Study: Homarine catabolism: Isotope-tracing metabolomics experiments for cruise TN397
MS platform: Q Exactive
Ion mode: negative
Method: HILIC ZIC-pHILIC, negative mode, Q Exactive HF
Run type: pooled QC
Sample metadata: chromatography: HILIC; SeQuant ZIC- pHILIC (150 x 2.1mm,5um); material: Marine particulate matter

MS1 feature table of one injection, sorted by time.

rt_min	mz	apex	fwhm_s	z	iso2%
18.96	118.0036	5.1e4	4	-	-
18.96	176.0823	5.0e4	4	-	-
19.01	183.0670	6.6e4	21	-	-
19.03	256.9466	4.9e4	11	-	-
19.06	61.0007	5.4e5	19	-	-
19.06	78.9177	3.2e5	4	-	-
19.06	137.9396	1.7e5	14	-	-
19.06	134.8937	1.6e5	6	-	-
19.06	228.0697	6.3e4	33	-	-
19.06	157.0113	6.2e4	23	-	-
19.06	237.1241	5.1e4	21	-	-
19.06	205.1594	5.0e4	33	-	-
19.07	136.9391	6.0e5	4	-	-
19.07	120.0556	5.8e5	12	1	-
19.07	93.0083	5.7e5	5	-	-
19.07	133.0510	5.5e5	6	-	-
19.07	108.0192	4.4e5	5	-	-
19.07	80.9157	4.2e5	5	-	-
19.07	157.0511	4.1e5	6	-	-
19.07	171.0669	4.1e5	6	-	-
19.07	166.0536	2.5e5	6	1	-
19.07	84.0192	2.4e5	5	-	-
19.07	119.0240	2.4e5	6	-	-
19.07	166.0615	1.4e5	13	-	-
19.07	173.0825	1.4e5	5	-	-
19.07	135.0667	1.4e5	7	-	-
19.07	61.0269	1.1e5	22	-	-
19.07	110.0236	1.1e5	14	-	-
19.07	84.0272	1.1e5	6	-	-
19.07	179.0567	1.0e5	8	-	-
19.07	158.0715	1.0e5	5	-	-
19.07	184.0622	1.0e5	5	-	-
19.07	151.0616	1.0e5	6	-	-
19.07	174.0778	9.6e4	12	-	-
19.07	112.0393	9.5e4	13	-	-
19.07	203.0570	8.7e4	6	-	-
19.07	92.9588	8.6e4	17	-	-
19.07	185.0827	8.1e4	13	-	-
19.07	149.0347	7.3e4	9	-	-
19.07	143.0354	6.8e4	15	-	-
